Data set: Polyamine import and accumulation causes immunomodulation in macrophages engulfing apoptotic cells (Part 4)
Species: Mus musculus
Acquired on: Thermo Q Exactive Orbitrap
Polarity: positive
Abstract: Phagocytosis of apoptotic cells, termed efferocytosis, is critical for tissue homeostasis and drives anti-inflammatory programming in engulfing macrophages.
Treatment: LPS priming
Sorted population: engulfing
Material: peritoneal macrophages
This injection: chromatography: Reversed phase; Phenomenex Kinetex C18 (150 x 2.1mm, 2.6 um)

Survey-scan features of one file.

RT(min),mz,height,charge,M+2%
1.71,125.107,7.2e4,-,-
1.71,125.964,6.9e4,-,-
1.71,232.154,6.7e4,-,-
1.71,134.071,5.8e4,-,-
1.71,151.086,5.4e4,-,-
1.71,201.972,4.9e4,-,-
1.72,126.972,2.7e5,-,-
1.72,184.122,2.6e5,-,-
1.72,98.014,2.2e5,-,-
1.72,144.138,2.1e5,-,-
1.72,146.117,1.7e5,-,-
1.72,130.065,1.4e5,-,-
1.72,146.060,1.2e5,-,-
1.72,222.148,1.1e5,-,-
1.72,182.962,7.7e4,-,-
1.72,254.967,5.8e4,-,-
1.72,300.201,1.5e6,-,-
1.72,283.174,5.0e5,-,-
1.72,94.046,2.8e5,-,-
1.72,136.112,1.8e5,-,-
1.72,231.170,1.8e5,-,-
1.72,144.081,1.1e5,-,-
1.72,141.102,7.4e4,-,-
1.72,108.081,6.4e4,-,-
1.73,744.859,3.6e5,-,-
1.73,140.996,3.6e5,-,-
1.73,150.128,3.2e5,-,-
1.73,744.587,3.0e5,-,-
1.73,682.622,1.6e5,-,-
1.73,229.136,1.0e5,-,-
1.73,137.107,8.7e4,-,-
1.73,137.071,7.3e4,-,-
1.73,276.180,6.1e4,-,-
1.73,139.018,1.4e6,-,-
1.73,388.253,8.5e5,-,-
1.73,135.102,5.5e5,-,-
1.73,83.058,4.4e5,-,-
1.73,777.809,3.9e5,-,-
1.73,778.408,2.6e5,-,-
1.73,227.175,1.8e5,-,-
1.73,778.609,1.7e5,-,-
1.73,263.138,1.4e5,-,-
1.73,136.531,6.6e4,-,-
1.74,158.096,7.2e5,-,-
1.74,778.008,5.3e5,-,-
1.74,648.508,4.8e5,3,-
1.74,275.159,4.2e5,-,-
1.74,648.342,4.2e5,3,-
1.74,778.209,3.6e5,-,-
1.74,115.076,2.5e5,-,-
1.74,245.185,2.1e5,-,-
1.74,176.952,1.4e5,-,-
1.74,143.107,1.3e5,-,-
1.74,177.087,1.2e5,-,-
1.74,476.305,2.5e5,-,-
1.74,156.102,2.3e5,-,-
1.74,360.212,1.3e5,-,-
1.74,99.081,9.2e4,-,-
1.74,223.117,8.9e4,-,-
1.75,280.130,7.0e5,-,-
1.75,149.023,9.3e4,-,-
1.76,141.091,2.0e5,-,-
1.76,124.076,8.6e4,-,-
1.77,210.109,1.0e6,-,-
1.77,142.122,6.5e5,-,-
1.77,158.117,5.7e5,-,-
1.77,239.125,2.9e5,-,-
1.77,153.091,2.9e5,-,-
1.77,181.122,2.6e5,-,-
1.77,318.227,2.5e5,-,-
1.77,193.143,2.3e5,-,-
1.77,199.132,1.9e5,-,-
1.77,215.125,1.7e5,-,-
1.77,158.964,1.3e5,-,-
1.77,95.086,9.7e4,-,-
1.77,118.032,8.8e4,-,-
1.77,233.185,9.3e5,-,-
1.77,123.081,7.7e5,-,-
1.77,215.978,4.2e5,-,-
1.77,217.143,2.8e5,-,-
1.77,124.112,2.0e5,-,-
1.77,262.201,1.9e5,-,-
1.77,238.200,1.9e5,-,-
1.77,183.101,1.6e5,-,-
1.77,233.004,1.2e5,-,-
1.77,85.066,1.2e5,-,-
1.77,129.102,8.6e4,-,-
1.78,110.522,7.6e5,-,-
1.78,363.236,5.4e5,1,-
1.78,112.520,4.4e5,-,-
1.78,385.218,3.2e5,-,-
1.78,212.164,2.7e5,-,-
1.78,244.154,7.2e4,-,-
1.78,89.507,6.9e5,-,-
1.78,213.982,4.0e5,-,-
1.78,180.044,1.8e5,-,-
1.78,176.143,1.7e5,-,-
1.78,166.990,1.6e5,-,-
1.78,138.995,1.4e5,-,-
1.78,97.065,1.4e5,-,-
1.78,246.169,1.3e5,-,-
1.78,125.060,1.2e5,-,-
1.78,149.117,1.2e5,-,-
1.78,168.998,1.2e5,-,-
1.79,153.993,4.0e5,-,-
1.79,125.530,3.0e5,-,-
1.79,114.017,2.6e5,-,-
1.79,100.112,2.3e5,-,-
1.79,380.263,2.2e5,-,-
1.79,199.180,2.0e5,-,-
1.79,345.226,1.6e5,-,-
1.79,245.138,1.4e5,-,-
1.79,73.066,1.2e5,-,-
1.79,195.020,1.1e5,-,-
1.79,221.993,1.1e5,-,-
1.79,408.294,1.0e5,-,-
1.79,135.066,1.0e5,-,-
1.79,158.986,1.4e6,-,-
1.79,113.017,9.6e5,-,-
1.79,110.522,8.0e5,-,-
1.79,109.023,5.9e5,-,-
1.79,178.990,2.9e5,-,-
1.79,204.105,2.4e5,-,-
1.79,140.951,1.4e5,-,-
1.79,232.154,1.2e5,-,-
1.79,149.082,1.2e5,-,-
1.79,157.086,1.2e5,-,-
1.79,110.519,1.0e5,-,-
1.79,210.148,8.4e4,-,-
1.79,304.211,8.1e4,-,-
1.80,111.522,1.5e6,-,-
1.80,102.092,9.2e5,-,-
1.80,141.983,8.8e5,-,-
1.80,198.127,8.4e5,-,-
1.80,240.180,6.6e5,-,-
1.80,174.956,3.6e5,-,-
1.80,208.039,3.5e5,-,-
1.80,116.524,2.1e5,-,-
1.80,230.138,2.0e5,-,-
1.80,112.518,1.8e5,-,-
1.80,119.014,1.3e5,-,-
1.80,213.171,1.2e5,-,-
1.80,227.127,1.0e5,-,-
1.80,113.519,9.5e4,-,-
1.80,252.972,9.2e4,-,-
1.80,154.097,8.5e4,-,-
1.80,138.055,8.3e4,-,-
1.80,186.148,6.2e5,-,-
1.80,265.211,5.5e5,-,-
1.80,181.988,4.5e5,-,-
1.80,182.022,2.5e5,-,-
1.80,123.049,1.7e5,-,-
1.80,234.169,1.3e5,-,-
1.80,139.086,1.2e5,-,-
1.80,284.206,9.5e4,-,-
1.80,139.112,9.2e4,-,-
1.80,202.143,8.8e4,-,-
1.81,109.522,1.4e6,-,-
1.81,155.106,1.3e6,1,-
1.81,194.115,1.3e6,-,-
1.81,109.101,1.1e6,1,-
1.81,90.092,9.0e5,-,-
1.81,173.117,6.2e5,-,-
1.81,112.520,5.1e5,-,-
1.81,113.108,4.3e5,-,-
1.81,165.983,3.7e5,-,-
1.81,137.096,2.2e5,-,-
1.81,120.026,2.0e5,-,-
1.81,122.071,1.9e5,-,-
1.81,109.076,1.7e5,-,-
1.81,275.232,1.6e5,-,-
1.81,94.066,1.5e5,-,-
1.81,354.931,1.0e5,-,-
1.81,69.994,9.5e4,-,-
1.81,122.096,9.1e4,-,-
1.81,235.093,8.1e4,-,-
1.81,184.485,7.9e4,-,-
1.81,141.102,7.7e4,-,-
1.81,151.112,6.6e4,-,-
1.81,126.077,6.1e4,-,-
1.82,226.011,1.5e6,1,38
1.82,90.507,1.1e6,-,-
1.82,167.998,1.1e6,-,-
1.82,181.014,1.0e6,-,-
1.82,125.082,9.7e5,-,-
1.82,198.017,6.6e5,-,-
1.82,111.519,6.1e5,-,-
1.82,215.983,6.0e5,-,-
1.82,130.522,5.1e5,-,-
1.82,116.107,5.0e5,-,-
1.82,91.505,4.8e5,-,-
1.82,128.107,4.6e5,-,-
1.82,69.046,4.0e5,-,-
1.82,183.010,3.9e5,-,-
1.82,110.072,3.7e5,-,-
1.82,217.979,3.6e5,-,-
1.82,258.169,3.1e5,-,-
1.82,224.011,3.0e5,-,-
1.82,300.277,2.6e5,-,-
1.82,293.998,2.5e5,-,-
1.82,200.012,2.4e5,-,-
1.82,139.123,2.1e5,-,-
1.82,160.983,2.0e5,-,-
1.82,260.185,1.9e5,-,-
1.82,196.993,1.8e5,-,-
1.82,288.180,1.6e5,-,-
1.82,169.133,1.5e5,-,-
1.82,247.166,1.4e5,-,-
1.82,89.009,1.4e5,-,-
1.82,169.086,1.3e5,-,-
1.82,119.086,1.3e5,-,-
1.82,136.531,1.2e5,-,-
1.82,98.097,1.2e5,-,-
1.82,143.981,1.2e5,-,-
1.82,182.961,1.2e5,-,-
1.82,184.017,1.2e5,-,-
1.82,165.113,1.1e5,-,-
1.82,326.936,1.1e5,-,-
1.82,308.206,1.1e5,-,-
1.82,295.994,1.0e5,-,-
1.82,348.013,9.7e4,-,-
1.82,137.071,9.4e4,-,-
1.82,178.122,9.3e4,-,-
1.82,200.520,8.6e4,-,-
1.82,91.009,8.5e4,-,-
1.82,214.191,8.5e4,-,-
1.82,212.143,9.9e5,1,10
1.82,196.016,5.8e5,-,-
1.82,251.184,4.9e5,-,-
1.82,214.011,1.9e5,-,-
1.82,182.190,1.8e5,-,-
1.82,219.975,1.3e5,-,-
1.82,137.037,1.1e5,-,-
1.82,184.133,1.1e5,-,-
1.82,276.216,9.7e4,-,-
1.82,348.237,9.5e4,-,-
1.82,115.050,8.9e4,-,-
1.82,87.092,8.4e4,-,-
1.82,159.989,7.8e4,-,-
1.82,260.148,7.3e4,-,-
1.82,327.180,7.3e4,-,-
1.82,193.503,6.7e4,-,-
1.82,145.954,6.4e4,-,-
1.83,218.211,4.0e5,-,-
1.83,291.227,1.4e5,-,-
1.83,211.132,1.2e5,-,-
1.83,157.097,8.7e4,-,-
1.83,230.005,8.5e4,-,-
1.83,213.141,8.6e5,-,-
1.83,112.520,4.8e5,-,-
1.83,353.115,4.5e5,-,-
1.83,75.101,4.5e5,-,-
1.83,133.530,4.2e5,-,-
1.83,224.987,1.8e5,-,-
1.83,273.166,1.4e5,-,-
1.83,346.221,1.1e5,-,-
1.83,163.097,1.0e5,-,-
1.83,136.087,9.5e4,-,-
1.83,179.063,9.4e4,-,-
1.83,132.048,8.9e4,-,-
1.83,83.045,7.1e4,-,-
1.84,141.138,6.8e5,-,-
1.84,216.159,5.1e5,-,-
1.84,341.242,4.4e5,-,-
1.84,198.148,3.6e5,-,-
1.84,237.019,3.1e5,-,-
1.84,108.023,2.6e5,-,-
1.84,418.326,2.4e5,-,-
1.84,261.216,2.3e5,-,-
1.84,188.978,2.0e5,-,-
1.84,294.190,2.0e5,-,-
1.84,316.211,1.8e5,-,-
1.84,342.014,1.5e5,-,-
1.84,352.232,1.4e5,-,-
1.84,98.962,1.2e5,-,-
1.84,290.195,1.1e5,-,-
1.84,172.152,1.1e5,-,-
1.84,292.211,1.1e5,-,-
1.84,143.154,1.1e5,-,-
1.84,264.180,1.1e5,-,-
1.84,323.205,1.0e5,-,-
1.84,150.102,9.0e4,-,-
1.84,273.216,8.5e4,-,-
1.84,137.132,8.3e4,-,-
1.84,187.126,6.5e4,-,-
1.84,157.988,6.5e4,-,-
1.84,248.055,6.4e4,-,-
1.84,242.174,2.0e5,-,-
1.84,83.052,1.6e5,-,-
1.84,153.054,1.5e5,-,-
1.84,83.081,9.8e4,-,-
1.84,155.081,7.4e4,-,-
1.84,109.065,6.9e4,-,-
1.84,366.247,5.4e4,-,-
1.85,133.033,2.5e5,-,-
1.85,218.120,1.6e5,-,-
1.85,102.075,1.5e5,-,-
1.85,219.137,1.4e5,-,-
1.85,207.017,1.3e5,-,-
1.85,287.232,1.1e5,-,-
1.85,302.195,1.1e5,-,-
1.85,148.087,1.0e5,-,-
1.85,151.086,9.4e4,-,-
1.85,362.216,8.8e4,-,-
1.85,406.279,6.5e4,-,-
1.85,85.061,5.8e4,-,-
1.85,390.284,1.9e5,-,-
1.85,231.206,1.4e5,-,-
1.85,353.221,1.1e5,-,-
1.85,391.285,9.4e4,-,-
1.85,332.242,8.6e4,-,-
1.85,190.071,8.3e4,-,-
1.85,144.138,6.5e4,-,-
1.86,302.304,5.6e5,1,-
1.86,252.216,2.4e5,-,-
1.86,194.117,2.0e5,-,-
1.86,197.117,1.6e5,-,-
1.86,228.159,1.2e5,-,-
1.86,140.107,8.2e4,-,-
1.86,388.268,7.3e4,-,-
1.86,202.143,1.2e6,1,-
1.86,247.201,8.6e5,-,-
1.86,132.035,7.5e5,-,-
1.86,207.159,4.7e5,-,-
1.86,170.117,3.9e5,-,-
1.86,115.123,3.9e5,-,-
1.86,256.190,3.6e5,-,-
1.86,102.067,2.8e5,-,-
1.86,305.243,2.6e5,-,-
1.86,305.093,1.9e5,-,-
1.86,309.226,1.8e5,-,-
1.86,184.180,1.6e5,-,-
1.86,102.128,1.2e5,-,-
1.86,289.248,1.0e5,-,-
1.86,208.096,9.0e4,-,-
1.86,138.102,8.9e4,-,-
1.86,288.216,8.4e4,-,-
1.86,360.237,6.9e4,-,-
1.86,262.164,5.8e4,-,-
1.86,135.117,5.5e4,-,-
1.87,117.066,4.7e5,-,-
1.87,186.148,4.0e5,-,-
1.87,142.122,2.5e5,-,-
1.87,275.232,2.1e5,-,-
1.87,274.200,1.9e5,-,-
1.87,135.080,1.9e5,-,-
1.87,167.106,1.5e5,-,-
1.87,224.185,1.2e5,-,-
1.87,370.305,1.2e5,-,-
1.87,179.070,1.1e5,-,-
1.87,159.149,7.3e4,-,-
1.87,151.096,7.1e4,-,-
1.87,354.284,7.0e4,-,-
1.87,404.263,6.8e4,-,-
1.87,192.138,6.0e4,-,-
1.87,480.344,5.3e4,-,-
1.87,114.074,1.1e6,1,-
1.87,524.370,9.5e5,-,-
1.87,230.175,5.8e5,-,-
1.87,212.164,3.9e5,-,-
1.87,522.354,3.9e5,-,-
1.87,402.357,3.3e5,1,-
1.87,544.338,3.2e5,1,-
1.87,165.127,2.9e5,-,-
1.87,496.339,2.7e5,-,-
1.87,345.226,2.2e5,-,-
1.87,279.018,1.5e5,-,-
1.87,201.148,1.5e5,-,-
1.87,325.248,1.4e5,-,-
1.87,169.122,1.3e5,-,-
1.87,123.117,1.3e5,-,-
1.87,494.323,1.2e5,-,-
1.87,367.208,1.0e5,-,-
1.87,130.123,9.8e4,-,-
1.87,179.106,9.2e4,-,-
1.87,169.170,7.2e4,-,-
1.87,171.138,6.5e4,-,-
1.87,378.247,5.9e4,-,-
1.88,185.114,5.3e5,-,-
1.88,89.069,4.6e5,-,-
1.88,229.140,3.5e5,-,-
1.88,438.297,3.1e5,1,-
1.88,223.130,2.6e5,-,-
1.88,327.216,2.5e5,-,-
1.88,331.208,1.1e5,-,-
1.88,253.142,9.9e4,-,-
1.88,146.060,6.8e4,-,-
1.88,157.122,6.2e4,-,-
1.88,242.283,6.2e4,-,-
1.88,326.936,5.7e4,-,-
1.88,118.065,5.5e5,-,-
1.88,217.104,2.8e5,-,-
1.88,158.964,2.4e5,-,-
1.88,80.949,1.8e5,-,-
1.88,199.990,1.7e5,-,-
1.88,134.530,1.6e5,-,-
1.88,132.032,1.2e5,-,-
1.88,349.257,1.2e5,-,-
1.88,330.226,8.3e4,-,-
1.88,136.062,6.2e4,-,-
